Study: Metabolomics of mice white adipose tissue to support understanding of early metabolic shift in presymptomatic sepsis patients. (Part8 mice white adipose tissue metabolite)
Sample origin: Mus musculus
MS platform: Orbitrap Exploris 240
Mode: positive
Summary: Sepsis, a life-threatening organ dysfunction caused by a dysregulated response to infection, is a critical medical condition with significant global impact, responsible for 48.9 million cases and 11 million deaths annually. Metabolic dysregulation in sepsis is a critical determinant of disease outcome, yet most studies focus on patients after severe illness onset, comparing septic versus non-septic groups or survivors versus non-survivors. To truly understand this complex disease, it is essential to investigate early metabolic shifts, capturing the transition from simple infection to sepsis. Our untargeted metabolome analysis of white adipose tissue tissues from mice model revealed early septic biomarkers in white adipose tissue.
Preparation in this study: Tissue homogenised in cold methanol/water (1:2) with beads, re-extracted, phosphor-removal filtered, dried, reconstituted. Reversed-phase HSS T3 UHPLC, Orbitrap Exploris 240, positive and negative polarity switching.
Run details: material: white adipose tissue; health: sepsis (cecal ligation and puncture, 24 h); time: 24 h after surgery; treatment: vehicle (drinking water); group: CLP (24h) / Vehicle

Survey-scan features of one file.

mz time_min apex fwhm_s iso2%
565.855 13.37 8.7e4 16 -
230.890 13.37 7.9e4 24 -
199.126 13.37 7.7e4 41 -
496.421 13.38 3.0e5 11 -
230.183 13.39 7.3e4 37 -
503.799 13.39 7.1e4 26 -
612.468 13.40 9.3e4 14 -
521.828 13.40 8.5e4 8 -
255.158 13.40 7.5e4 29 -
415.211 13.41 7.5e4 98 -
453.398 13.41 7.1e4 9 -
469.296 13.41 7.0e4 13 -
350.326 13.42 7.2e4 34 -
601.374 13.44 6.8e4 11 -
452.395 13.47 2.2e5 11 -
331.889 13.47 7.8e4 92 -
719.703 13.47 6.8e4 33 -
408.368 13.48 1.2e5 13 -
246.178 13.48 7.2e4 7 -
517.778 13.49 7.7e4 39 -
369.384 13.49 7.6e4 16 -
760.463 13.49 7.3e4 7 -
143.107 13.49 6.9e4 8 -
568.442 13.50 1.3e5 14 -
158.962 13.52 8.3e4 18 -
434.852 13.52 7.3e4 28 -
427.391 13.53 1.8e5 7 -
131.070 13.53 7.4e4 112 -
269.211 13.53 7.1e4 12 -
804.489 13.55 1.1e5 7 -
303.289 13.57 1.5e5 12 -
73.969 13.58 7.6e4 7 -
181.987 13.60 7.1e4 24 -
524.416 13.61 1.3e5 9 -
193.971 13.61 8.3e4 7 -
245.051 13.61 7.5e4 12 -
343.296 13.61 7.2e4 16 -
89.964 13.62 6.9e4 45 -
367.376 13.62 6.8e4 6 -
518.812 13.63 8.3e4 41 -
595.372 13.63 8.2e4 9 -
315.134 13.63 7.3e4 20 -
97.101 13.64 7.5e4 30 -
154.123 13.64 7.5e4 21 -
244.227 13.64 7.0e4 24 -
152.969 13.64 6.9e4 24 -
702.214 13.65 8.5e4 11 -
716.553 13.67 1.1e5 6 -
139.075 13.69 8.4e4 70 -
491.309 13.70 8.8e4 77 -
480.390 13.70 7.8e4 7 -
672.526 13.71 1.3e5 7 -
270.279 13.71 8.6e4 20 -
113.096 13.71 8.3e4 16 -
193.122 13.72 8.2e4 114 -
573.358 13.72 7.1e4 20 -
470.812 13.73 8.1e4 49 -
190.988 13.73 8.1e4 62 -
106.086 13.73 7.3e4 7 -
524.372 13.73 7.2e4 3 -
337.932 13.74 7.0e4 28 -
369.384 13.74 6.9e4 16 -
565.855 13.75 6.9e4 6 -
631.392 13.75 6.8e4 16 -
357.300 13.76 7.5e4 9 -
379.282 13.77 1.2e5 9 -
701.410 13.77 8.0e4 10 -
388.355 13.77 7.7e4 11 -
366.373 13.79 2.3e5 34 -
517.778 13.79 8.3e4 40 -
297.242 13.79 6.9e4 15 -
628.499 13.80 2.0e5 7 -
279.232 13.80 7.7e4 42 -
300.290 13.80 7.2e4 28 -
229.143 13.80 6.9e4 11 -
119.086 13.81 7.1e4 19 -
340.394 13.82 1.2e5 20 -
434.853 13.82 8.0e4 11 -
172.170 13.82 7.0e4 14 -
469.296 13.82 6.8e4 11 -
535.335 13.83 9.3e4 51 -
551.345 13.83 6.8e4 11 -
568.442 13.84 8.9e4 6 -
103.075 13.84 8.0e4 33 -
136.990 13.84 7.7e4 16 -
380.337 13.84 6.9e4 20 -
152.969 13.85 8.1e4 16 -
584.473 13.86 2.6e5 7 -
255.158 13.86 8.9e4 22 -
359.243 13.86 7.9e4 143 -
177.956 13.86 7.0e4 32 -
446.802 13.86 6.9e4 12 -
88.022 13.88 7.8e4 43 -
653.406 13.88 6.9e4 4 -
207.174 13.89 6.9e4 39 -
540.447 13.91 2.5e5 8 -
694.496 13.92 7.3e4 24 -
431.777 13.92 7.3e4 24 -
88.039 13.92 7.0e4 16 -
70.073 13.94 6.9e4 18 -
308.295 13.95 9.3e4 7 -
127.112 13.95 7.4e4 22 -
187.096 13.95 7.3e4 31 -
612.468 13.95 7.0e4 7 -
136.990 13.96 7.7e4 24 -
503.799 13.96 6.9e4 30 -
521.829 13.96 6.9e4 5 -
175.036 13.96 6.9e4 8 -
496.421 13.97 2.9e5 8 -
631.392 13.97 7.5e4 7 -
650.307 13.98 1.0e5 51 -
253.946 13.98 7.1e4 9 -
148.097 13.98 6.9e4 22 -
528.768 13.98 6.9e4 8 -
313.310 13.99 7.0e4 39 -
535.336 14.00 7.0e4 5 -
632.277 14.02 2.4e5 47 -
359.352 14.02 7.3e4 12 -
601.374 14.03 6.9e4 7 -
469.329 14.04 8.3e4 6 -
452.395 14.05 3.0e5 7 -
670.233 14.06 2.3e5 53 -
633.280 14.06 7.7e4 40 -
303.289 14.07 2.5e5 7 -
408.368 14.07 2.3e5 8 -
655.262 14.07 1.6e5 46 -
446.801 14.07 7.5e4 17 -
448.350 14.07 6.8e4 28 -
579.361 14.08 7.8e4 53 -
568.442 14.08 7.4e4 9 -
257.248 14.08 6.8e4 53 -
481.890 14.09 7.0e4 17 -
391.342 14.10 1.1e5 7 -
716.437 14.10 7.8e4 39 -
532.710 14.10 6.8e4 11 -
364.342 14.11 1.7e5 7 -
518.369 14.12 1.1e5 8 -
477.301 14.12 9.3e4 36 -
649.303 14.14 3.1e5 49 -
347.316 14.14 1.4e5 7 -
513.322 14.14 1.1e5 96 -
471.796 14.14 8.5e4 12 -
671.236 14.14 7.9e4 34 -
268.227 14.14 7.0e4 7 -
199.133 14.15 7.2e4 58 -
337.272 14.16 9.8e4 26 -
177.956 14.16 7.3e4 23 -
207.159 14.16 7.1e4 50 -
654.259 14.17 5.6e5 47 -
297.279 14.19 1.7e5 9 -
379.282 14.19 7.5e4 10 -
521.829 14.20 9.5e4 22 -
524.416 14.20 8.3e4 9 -
554.409 14.20 8.2e4 20 -
328.011 14.20 7.6e4 9 -
422.311 14.20 7.1e4 7 -
549.455 14.21 7.2e4 12 -
215.126 14.21 6.9e4 64 -
631.392 14.22 8.4e4 18 -
244.227 14.22 8.1e4 36 -
288.290 14.24 7.6e4 28 -
279.232 14.24 7.1e4 22 -
125.032 14.24 6.8e4 23 -
195.101 14.26 7.6e4 7 -
67.054 14.27 7.8e4 20 -
103.075 14.27 7.2e4 25 -
213.185 14.27 7.1e4 47 -
215.070 14.27 7.0e4 6 -
291.195 14.28 8.5e4 104 -
570.458 14.28 7.1e4 18 -
237.185 14.30 7.5e4 37 -
548.452 14.31 1.8e5 33 -
203.107 14.31 7.5e4 12 -
343.296 14.31 7.0e4 17 -
609.881 14.33 6.8e4 15 -
457.329 14.35 7.1e4 6 -
129.048 14.38 7.2e4 4 -
369.384 14.39 8.0e4 43 -
142.123 14.40 7.0e4 32 -
300.290 14.40 6.8e4 16 -
341.269 14.41 9.1e4 5 -
287.149 14.42 8.6e4 178 -
371.226 14.42 8.3e4 15 -
326.147 14.42 7.4e4 68 -
268.227 14.42 7.2e4 11 -
117.018 14.43 7.2e4 4 -
439.379 14.43 7.1e4 24 -
143.107 14.43 6.9e4 25 -
193.970 14.44 7.4e4 34 -
475.173 14.44 6.9e4 11 -
199.133 14.45 7.6e4 15 -
192.008 14.45 7.0e4 13 -
760.463 14.45 6.8e4 22 -
229.143 14.48 8.9e4 22 -
407.186 14.48 8.1e4 11 -
481.891 14.48 7.6e4 18 -
356.279 14.49 1.7e5 8 -
691.350 14.50 7.9e4 10 -
469.296 14.50 7.8e4 22 -
397.271 14.52 8.1e4 15 -
127.075 14.52 7.6e4 24 -
215.164 14.52 6.9e4 12 -
87.085 14.53 1.1e5 13 -
287.269 14.53 7.3e4 15 -
230.183 14.54 7.0e4 14 -
361.222 14.55 7.4e4 19 -
135.102 14.55 6.9e4 20 -
139.075 14.56 7.4e4 34 -
570.458 14.56 7.0e4 10 -
70.073 14.57 8.0e4 29 -
172.170 14.60 7.1e4 22 -
434.852 14.61 7.8e4 15 -
700.260 14.61 7.7e4 27 -
518.813 14.61 7.3e4 3 -
431.777 14.61 7.0e4 11 -
334.308 14.62 1.0e5 18 -
237.185 14.62 8.3e4 25 -
119.086 14.62 7.8e4 24 -
237.221 14.68 7.1e4 9 -
601.374 14.71 6.9e4 16 -
631.393 14.72 7.9e4 26 -
184.133 14.72 7.1e4 3 -
380.337 14.73 7.2e4 20 -
579.361 14.75 7.2e4 15 -
345.300 14.77 7.7e4 4 -
207.159 14.78 7.4e4 14 -
367.282 14.79 1.1e5 7 -
518.812 14.79 6.8e4 7 -
543.842 14.80 8.1e4 22 -
412.378 14.81 2.5e5 8 -
185.154 14.81 7.3e4 5 -
608.386 14.86 7.3e4 6 -
135.102 14.88 6.9e4 14 -
587.868 14.89 7.4e4 13 -
723.588 14.91 8.0e4 5 -
511.327 14.94 7.2e4 7 -
